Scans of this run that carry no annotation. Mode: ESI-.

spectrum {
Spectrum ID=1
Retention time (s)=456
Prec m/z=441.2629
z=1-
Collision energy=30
59.014 85.9
61.988 100.0
112.986 10.2
174.992 15.8
201.026 17.7
202.987 25.4
217.003 87.4
218.006 8.9
274.880 14.2
283.265 9.1
292.892 21.2
359.015 12.4
370.869 37.7
441.257 17.8
}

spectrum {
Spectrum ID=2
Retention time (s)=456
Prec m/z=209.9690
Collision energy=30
59.014 3.0
61.988 12.1
96.960 10.3
124.991 100.0
125.995 2.5
127.001 2.3
154.947 3.7
167.020 3.0
167.144 2.1
172.958 6.5
}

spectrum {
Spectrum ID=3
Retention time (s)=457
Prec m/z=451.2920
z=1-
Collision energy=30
59.014 18.1
61.988 100.0
94.980 10.0
102.881 4.7
111.872 4.1
210.074 5.1
270.925 4.6
283.266 7.9
331.371 4.0
370.868 31.3
371.360 5.6
392.851 20.9
396.806 4.6
405.286 9.9
}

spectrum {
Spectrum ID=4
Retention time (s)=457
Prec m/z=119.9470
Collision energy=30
59.014 10.1
61.988 100.0
93.035 4.4
119.947 2.8
}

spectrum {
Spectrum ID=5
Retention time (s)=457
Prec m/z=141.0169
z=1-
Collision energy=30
59.014 100.0
60.017 2.7
}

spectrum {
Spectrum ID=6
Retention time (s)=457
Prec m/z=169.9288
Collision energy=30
61.988 100.0
82.954 70.3
84.951 72.3
125.097 8.1
127.113 3.0
167.931 2.4
169.928 2.5
}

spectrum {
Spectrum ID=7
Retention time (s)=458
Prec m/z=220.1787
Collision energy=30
59.014 99.2
60.017 6.4
61.018 8.4
61.988 12.9
154.947 3.1
172.957 3.3
174.992 4.6
175.996 4.2
176.997 6.7
178.985 26.9
218.006 4.5
220.179 100.0
}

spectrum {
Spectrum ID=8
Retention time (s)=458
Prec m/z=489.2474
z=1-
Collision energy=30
59.014 4.7
61.988 8.8
80.917 2.1
82.954 100.0
84.951 10.5
430.851 2.5
}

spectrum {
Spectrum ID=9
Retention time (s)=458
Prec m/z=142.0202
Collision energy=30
59.014 100.0
60.017 2.6
}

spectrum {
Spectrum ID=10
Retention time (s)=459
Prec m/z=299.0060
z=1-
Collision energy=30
59.014 51.2
174.992 24.0
217.003 100.0
218.006 7.4
297.153 5.0
297.243 3.7
}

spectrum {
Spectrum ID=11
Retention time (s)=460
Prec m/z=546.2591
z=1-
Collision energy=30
59.014 2.8
61.988 100.0
154.947 2.3
}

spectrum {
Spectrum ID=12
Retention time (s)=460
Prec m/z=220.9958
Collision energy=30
59.014 30.0
61.988 3.9
141.017 3.2
178.985 8.2
219.175 100.0
220.996 5.7
}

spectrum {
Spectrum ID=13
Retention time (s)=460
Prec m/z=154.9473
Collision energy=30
59.014 100.0
60.017 2.9
73.030 2.1
94.981 2.3
113.061 2.3
154.947 55.6
}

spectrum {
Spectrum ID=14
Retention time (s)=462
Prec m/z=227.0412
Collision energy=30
59.014 100.0
167.020 4.0
}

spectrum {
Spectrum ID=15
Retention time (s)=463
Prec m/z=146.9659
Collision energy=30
61.988 100.0
}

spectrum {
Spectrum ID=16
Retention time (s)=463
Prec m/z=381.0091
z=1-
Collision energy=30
59.014 15.8
61.988 46.4
174.992 10.5
217.003 100.0
218.006 7.0
283.264 12.3
284.269 4.5
297.153 6.9
}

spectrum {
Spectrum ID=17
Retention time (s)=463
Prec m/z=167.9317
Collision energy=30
61.988 75.7
76.970 5.7
82.954 100.0
84.951 10.3
94.981 2.3
125.097 4.4
149.009 5.4
150.988 2.8
166.051 2.1
167.932 3.2
}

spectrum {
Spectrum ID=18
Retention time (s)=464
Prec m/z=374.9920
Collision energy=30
59.014 40.6
61.988 25.0
82.954 3.5
174.992 19.1
217.003 100.0
218.006 8.3
226.987 4.0
274.881 10.7
275.880 3.6
292.892 8.7
314.874 14.7
315.872 4.0
332.883 2.6
374.991 3.8
}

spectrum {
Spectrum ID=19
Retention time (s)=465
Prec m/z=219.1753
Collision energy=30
59.014 47.3
60.017 6.1
61.018 1.4
61.988 1.8
132.982 1.0
174.992 17.0
175.996 4.5
178.985 3.2
217.003 8.3
219.175 100.0
}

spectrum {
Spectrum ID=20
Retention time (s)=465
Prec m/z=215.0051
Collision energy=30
59.014 100.0
154.947 26.0
155.947 2.2
172.958 2.6
174.992 52.2
196.994 3.3
213.186 2.4
215.009 4.1
}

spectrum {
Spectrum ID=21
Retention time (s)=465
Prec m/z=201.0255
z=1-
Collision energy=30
59.014 100.0
125.097 2.5
157.036 7.7
159.015 5.1
174.993 5.0
199.170 5.6
201.025 20.2
}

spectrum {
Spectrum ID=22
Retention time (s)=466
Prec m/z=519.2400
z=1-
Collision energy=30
59.014 8.2
61.988 16.1
68.996 35.6
82.954 2.2
112.986 100.0
154.947 11.2
483.261 3.3
}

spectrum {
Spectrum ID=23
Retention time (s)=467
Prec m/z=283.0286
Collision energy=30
59.014 47.4
174.992 6.0
200.945 6.6
201.025 100.0
202.027 14.5
202.987 14.0
217.003 7.6
281.248 28.1
}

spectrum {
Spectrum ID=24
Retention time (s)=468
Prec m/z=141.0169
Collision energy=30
59.014 100.0
60.017 2.6
}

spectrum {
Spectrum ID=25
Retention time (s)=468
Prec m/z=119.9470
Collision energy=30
59.014 13.9
61.988 100.0
93.035 5.5
119.947 3.2
}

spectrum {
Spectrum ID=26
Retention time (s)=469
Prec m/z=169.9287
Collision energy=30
61.988 100.0
82.954 76.5
84.951 71.6
89.024 2.1
111.081 2.4
125.097 10.1
127.113 3.0
153.092 2.7
167.932 2.6
}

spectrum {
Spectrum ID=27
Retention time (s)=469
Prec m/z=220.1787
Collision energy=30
54.919 2.3
59.014 67.8
60.017 3.7
61.018 5.0
61.988 12.4
172.958 3.1
174.992 4.1
175.996 3.5
176.997 5.4
178.985 21.2
220.179 100.0
}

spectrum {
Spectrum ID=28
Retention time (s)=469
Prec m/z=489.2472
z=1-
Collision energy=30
59.014 3.6
61.988 6.8
80.917 2.8
82.954 100.0
84.951 7.7
}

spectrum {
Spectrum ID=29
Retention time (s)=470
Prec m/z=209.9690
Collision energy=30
59.014 3.4
61.988 11.7
96.960 10.5
124.991 100.0
127.001 2.7
154.947 6.9
167.020 4.9
167.145 2.3
172.958 5.4
}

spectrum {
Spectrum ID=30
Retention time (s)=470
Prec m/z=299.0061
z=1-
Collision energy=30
59.014 65.7
174.992 25.1
217.003 100.0
218.006 8.0
297.153 8.6
297.243 5.1
297.280 2.1
}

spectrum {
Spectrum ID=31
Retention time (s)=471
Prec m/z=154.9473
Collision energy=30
59.014 100.0
60.017 2.3
94.980 2.3
95.050 2.1
113.061 2.7
154.947 56.7
}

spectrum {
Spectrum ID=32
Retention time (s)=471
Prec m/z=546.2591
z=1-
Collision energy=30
59.014 3.1
61.988 100.0
141.017 2.6
154.948 3.0
}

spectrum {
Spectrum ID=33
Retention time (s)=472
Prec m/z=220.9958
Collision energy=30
59.014 20.3
61.988 3.6
141.017 2.8
178.985 5.3
219.175 100.0
220.995 4.6
}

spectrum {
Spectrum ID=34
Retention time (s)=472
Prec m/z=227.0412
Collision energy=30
59.014 100.0
60.017 2.4
167.020 3.4
}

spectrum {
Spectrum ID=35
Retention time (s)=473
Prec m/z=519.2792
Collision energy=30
59.014 6.5
61.988 11.6
68.996 37.2
82.954 3.0
112.986 100.0
154.947 9.9
483.264 3.0
}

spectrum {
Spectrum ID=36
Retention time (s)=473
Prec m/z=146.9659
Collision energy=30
61.988 100.0
}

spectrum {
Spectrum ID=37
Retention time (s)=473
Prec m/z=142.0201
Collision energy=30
59.014 100.0
60.017 3.1
}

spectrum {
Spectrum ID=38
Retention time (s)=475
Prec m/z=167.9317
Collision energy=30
61.988 75.3
76.970 8.1
82.954 100.0
84.951 8.9
94.981 3.3
125.097 7.1
149.009 6.5
150.989 3.4
153.006 2.4
166.051 3.3
167.932 3.7
}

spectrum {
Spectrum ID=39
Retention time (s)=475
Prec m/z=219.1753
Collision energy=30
59.014 32.3
60.017 3.7
61.018 0.8
61.988 1.9
174.992 12.9
175.996 3.8
178.985 2.0
217.003 6.6
219.175 100.0
}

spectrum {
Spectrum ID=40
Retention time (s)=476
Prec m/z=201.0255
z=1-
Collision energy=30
59.014 100.0
60.017 2.4
125.097 3.1
157.036 8.2
159.015 5.9
160.976 2.2
174.992 4.5
199.170 8.5
201.025 19.2
}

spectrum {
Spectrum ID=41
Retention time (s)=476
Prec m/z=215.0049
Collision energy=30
59.014 100.0
91.917 2.8
125.097 2.4
154.947 33.4
155.946 3.7
172.958 2.5
174.992 57.2
196.994 4.1
213.150 3.3
213.185 3.2
215.009 7.0
}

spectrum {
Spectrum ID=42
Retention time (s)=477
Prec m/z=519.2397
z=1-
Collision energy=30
59.014 3.7
61.988 7.1
68.996 33.7
112.986 100.0
154.947 8.0
483.265 2.2
}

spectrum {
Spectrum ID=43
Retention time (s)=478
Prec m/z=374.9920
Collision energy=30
59.014 43.4
61.988 22.9
87.009 2.9
174.992 20.1
217.003 100.0
218.007 4.8
226.987 4.7
274.881 15.0
275.881 3.6
279.233 3.0
292.892 9.7
314.873 20.8
315.872 3.9
332.884 4.3
}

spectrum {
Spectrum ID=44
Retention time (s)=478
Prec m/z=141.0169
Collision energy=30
59.014 100.0
60.017 2.3
}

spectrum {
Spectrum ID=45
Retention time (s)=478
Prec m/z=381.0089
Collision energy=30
59.014 21.3
61.988 59.7
174.992 14.4
217.003 100.0
218.007 7.1
254.907 2.4
283.264 25.4
284.267 5.6
297.153 6.9
299.259 3.8
}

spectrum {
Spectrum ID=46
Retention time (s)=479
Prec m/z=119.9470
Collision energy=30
59.014 14.1
61.988 100.0
93.035 5.3
119.947 3.0
}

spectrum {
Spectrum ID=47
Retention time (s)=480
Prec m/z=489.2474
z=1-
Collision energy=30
59.014 2.5
61.988 4.9
80.917 2.6
82.954 100.0
84.951 11.0
}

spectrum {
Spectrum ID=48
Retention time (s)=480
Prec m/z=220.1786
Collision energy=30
59.014 62.3
60.017 4.0
61.018 6.4
61.988 10.4
91.916 2.7
154.947 2.7
174.992 2.9
175.996 3.5
178.985 17.1
218.008 2.5
220.179 100.0
}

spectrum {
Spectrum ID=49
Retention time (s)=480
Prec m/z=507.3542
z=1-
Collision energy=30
59.014 100.0
61.988 21.1
405.285 9.1
406.290 2.7
447.332 6.2
448.333 2.5
}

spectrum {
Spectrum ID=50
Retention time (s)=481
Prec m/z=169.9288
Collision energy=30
61.988 100.0
82.954 79.8
84.951 73.5
111.082 3.1
125.097 12.4
127.113 3.0
150.989 3.2
153.007 2.1
153.092 4.4
167.932 2.2
169.929 2.2
}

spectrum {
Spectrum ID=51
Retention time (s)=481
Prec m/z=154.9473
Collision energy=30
59.014 100.0
60.017 2.5
94.981 2.2
113.061 3.1
154.947 53.5
}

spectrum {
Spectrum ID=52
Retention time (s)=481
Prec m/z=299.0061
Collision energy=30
59.014 66.0
174.992 23.2
217.003 100.0
218.006 7.7
297.153 8.3
297.244 6.0
297.280 3.1
}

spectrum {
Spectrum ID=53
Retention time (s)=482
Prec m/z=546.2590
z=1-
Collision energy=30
59.014 3.6
61.988 100.0
141.017 3.8
154.947 3.8
}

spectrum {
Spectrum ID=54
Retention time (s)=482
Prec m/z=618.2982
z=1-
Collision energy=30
61.988 100.0
226.987 6.2
227.988 3.5
228.984 4.9
466.254 2.9
467.255 3.5
557.303 2.9
}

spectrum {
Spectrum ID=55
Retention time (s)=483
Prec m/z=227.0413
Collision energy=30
59.014 100.0
60.017 2.0
167.019 3.7
}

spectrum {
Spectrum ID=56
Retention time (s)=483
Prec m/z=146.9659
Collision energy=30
61.988 100.0
}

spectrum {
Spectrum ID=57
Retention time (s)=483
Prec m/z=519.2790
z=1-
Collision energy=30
59.014 2.1
61.988 3.8
68.996 34.0
112.986 100.0
154.947 4.8
}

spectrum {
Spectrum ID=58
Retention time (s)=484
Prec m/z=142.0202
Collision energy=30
59.014 100.0
60.017 3.1
}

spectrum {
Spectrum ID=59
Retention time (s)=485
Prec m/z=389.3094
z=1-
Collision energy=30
59.014 100.0
60.017 2.1
}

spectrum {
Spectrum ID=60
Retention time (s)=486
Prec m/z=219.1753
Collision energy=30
59.014 32.8
60.017 4.0
61.018 1.0
61.988 1.8
132.982 0.8
174.992 14.6
175.996 4.4
176.997 1.1
178.985 1.4
217.003 7.4
219.175 100.0
}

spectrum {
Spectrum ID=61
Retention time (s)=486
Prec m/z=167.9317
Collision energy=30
61.988 74.5
76.970 10.9
82.954 100.0
84.951 10.1
94.981 4.5
125.097 9.6
149.009 9.4
150.988 5.0
153.007 3.6
166.051 4.2
167.932 3.8
}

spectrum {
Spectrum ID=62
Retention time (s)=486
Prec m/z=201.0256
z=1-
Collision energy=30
59.014 100.0
60.017 2.7
125.097 2.8
157.036 7.6
159.015 4.9
174.993 4.1
199.170 7.4
201.025 17.8
}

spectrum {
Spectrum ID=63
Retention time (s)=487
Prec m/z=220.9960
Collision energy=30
59.014 21.2
61.988 3.6
141.017 3.6
178.985 5.6
219.175 100.0
220.996 3.7
}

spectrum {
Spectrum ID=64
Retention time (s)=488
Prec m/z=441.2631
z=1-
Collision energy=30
59.014 69.6
61.988 100.0
74.979 19.7
144.946 26.4
217.002 31.2
333.971 21.3
361.263 24.3
}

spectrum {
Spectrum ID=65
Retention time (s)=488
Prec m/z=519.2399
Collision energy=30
61.988 3.2
68.996 35.7
112.986 100.0
154.947 4.2
}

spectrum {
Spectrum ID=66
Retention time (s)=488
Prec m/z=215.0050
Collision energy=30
59.014 100.0
132.982 2.4
154.947 25.5
155.947 2.1
172.959 2.1
174.992 57.6
196.995 3.2
213.186 3.2
215.009 3.3
}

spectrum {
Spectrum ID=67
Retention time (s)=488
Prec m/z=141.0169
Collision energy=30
59.014 100.0
60.017 2.3
}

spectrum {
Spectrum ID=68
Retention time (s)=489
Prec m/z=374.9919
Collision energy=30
59.014 44.4
61.988 12.6
174.992 17.5
217.003 100.0
218.007 6.9
226.987 4.2
254.905 2.6
274.881 12.2
275.880 2.8
279.231 2.7
292.892 7.7
314.873 17.1
315.872 3.8
374.992 3.8
}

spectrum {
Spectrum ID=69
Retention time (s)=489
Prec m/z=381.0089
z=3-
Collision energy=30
174.993 4.8
217.003 100.0
218.006 8.3
283.264 18.5
284.268 5.0
297.151 3.4
299.006 4.0
299.259 2.4
}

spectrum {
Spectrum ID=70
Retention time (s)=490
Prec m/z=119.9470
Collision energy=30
59.014 18.2
61.988 100.0
93.035 7.3
118.041 2.2
119.947 3.4
}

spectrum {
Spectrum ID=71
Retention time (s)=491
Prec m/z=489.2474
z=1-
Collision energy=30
59.014 2.1
61.988 3.3
80.917 2.5
82.954 100.0
84.951 9.8
}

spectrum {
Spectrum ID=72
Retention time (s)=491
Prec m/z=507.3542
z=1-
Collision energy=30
59.014 100.0
60.017 2.1
61.988 7.4
405.286 10.5
406.289 3.6
447.333 8.0
448.334 2.8
}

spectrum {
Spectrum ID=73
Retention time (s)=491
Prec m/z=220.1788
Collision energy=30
59.014 72.3
60.017 5.0
61.018 5.7
61.988 13.9
174.992 4.2
175.996 4.8
176.997 4.5
178.985 22.2
220.179 100.0
}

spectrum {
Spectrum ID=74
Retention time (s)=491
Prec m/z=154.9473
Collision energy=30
59.014 100.0
60.017 2.9
73.029 2.6
94.981 2.3
95.050 3.2
113.061 3.5
137.061 2.0
154.947 56.3
}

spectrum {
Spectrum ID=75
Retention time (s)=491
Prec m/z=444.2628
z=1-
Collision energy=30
59.014 100.0
61.988 67.8
68.060 14.2
113.060 21.5
188.825 17.9
}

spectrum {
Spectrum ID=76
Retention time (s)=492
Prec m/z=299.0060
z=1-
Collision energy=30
59.014 59.0
174.992 23.4
217.003 100.0
218.006 7.4
297.153 8.0
297.243 4.0
297.280 2.7
}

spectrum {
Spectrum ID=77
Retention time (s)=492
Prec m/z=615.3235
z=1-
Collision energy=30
59.014 3.4
61.988 8.2
208.976 12.3
210.956 5.9
226.987 100.0
227.987 15.6
244.997 5.7
447.243 2.3
465.253 48.5
466.255 18.0
467.253 2.3
539.275 2.9
555.303 24.4
556.305 10.8
}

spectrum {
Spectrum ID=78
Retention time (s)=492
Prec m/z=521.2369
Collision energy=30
59.014 2.3
61.988 7.6
68.996 42.0
112.986 100.0
113.989 3.8
154.947 4.1
}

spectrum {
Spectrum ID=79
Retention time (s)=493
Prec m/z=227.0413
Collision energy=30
59.014 100.0
60.017 2.3
167.020 3.3
}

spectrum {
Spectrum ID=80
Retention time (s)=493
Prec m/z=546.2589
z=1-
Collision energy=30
59.014 6.3
61.988 100.0
141.017 5.9
154.947 8.1
155.947 2.4
156.943 3.1
463.276 2.6
}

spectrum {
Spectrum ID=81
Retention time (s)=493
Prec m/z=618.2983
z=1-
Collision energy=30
61.988 100.0
226.987 8.9
227.987 5.2
228.984 6.0
466.255 4.4
467.253 4.1
556.305 3.1
557.302 2.8
}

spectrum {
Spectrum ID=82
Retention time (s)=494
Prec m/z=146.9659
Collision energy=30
61.988 100.0
}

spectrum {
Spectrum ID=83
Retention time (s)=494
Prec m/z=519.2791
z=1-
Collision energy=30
61.988 2.9
68.996 33.4
112.986 100.0
154.947 3.4
}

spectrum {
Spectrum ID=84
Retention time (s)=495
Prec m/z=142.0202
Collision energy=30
59.014 100.0
60.017 3.0
}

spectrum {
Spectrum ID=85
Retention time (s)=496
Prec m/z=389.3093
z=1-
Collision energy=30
59.014 100.0
60.017 2.2
}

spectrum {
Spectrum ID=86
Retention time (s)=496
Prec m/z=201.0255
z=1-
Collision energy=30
59.014 100.0
60.017 2.3
125.097 2.2
157.035 7.0
159.015 4.4
174.992 3.9
199.170 6.6
201.025 18.0
}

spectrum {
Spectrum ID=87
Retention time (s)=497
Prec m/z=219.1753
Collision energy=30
59.014 51.7
60.017 6.5
61.018 1.6
61.988 3.5
132.982 1.2
174.992 19.7
175.996 6.1
178.985 2.5
217.003 9.2
219.175 100.0
}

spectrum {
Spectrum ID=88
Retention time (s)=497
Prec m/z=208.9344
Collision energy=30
59.014 7.7
61.988 11.6
96.960 11.7
124.991 100.0
127.001 6.6
143.050 2.7
149.010 2.3
154.948 3.8
165.068 2.3
167.020 16.9
172.958 7.9
193.036 2.0
207.012 23.9
}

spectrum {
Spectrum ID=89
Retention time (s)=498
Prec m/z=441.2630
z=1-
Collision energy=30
59.014 60.2
61.988 100.0
91.917 84.4
146.870 36.7
217.004 66.1
219.052 32.7
306.317 38.8
}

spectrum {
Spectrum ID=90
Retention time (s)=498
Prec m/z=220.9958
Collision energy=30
59.014 30.3
61.988 5.5
141.017 5.3
178.985 6.9
219.175 100.0
220.996 4.8
}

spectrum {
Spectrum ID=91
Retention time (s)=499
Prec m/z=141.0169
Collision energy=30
59.014 100.0
60.017 2.8
}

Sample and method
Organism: Homo sapiens
Mass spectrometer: Thermo Q Exactive Orbitrap
Study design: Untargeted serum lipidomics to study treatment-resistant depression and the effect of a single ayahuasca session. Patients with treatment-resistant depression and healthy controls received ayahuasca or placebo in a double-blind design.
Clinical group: healthy control
Material: blood serum
Sample: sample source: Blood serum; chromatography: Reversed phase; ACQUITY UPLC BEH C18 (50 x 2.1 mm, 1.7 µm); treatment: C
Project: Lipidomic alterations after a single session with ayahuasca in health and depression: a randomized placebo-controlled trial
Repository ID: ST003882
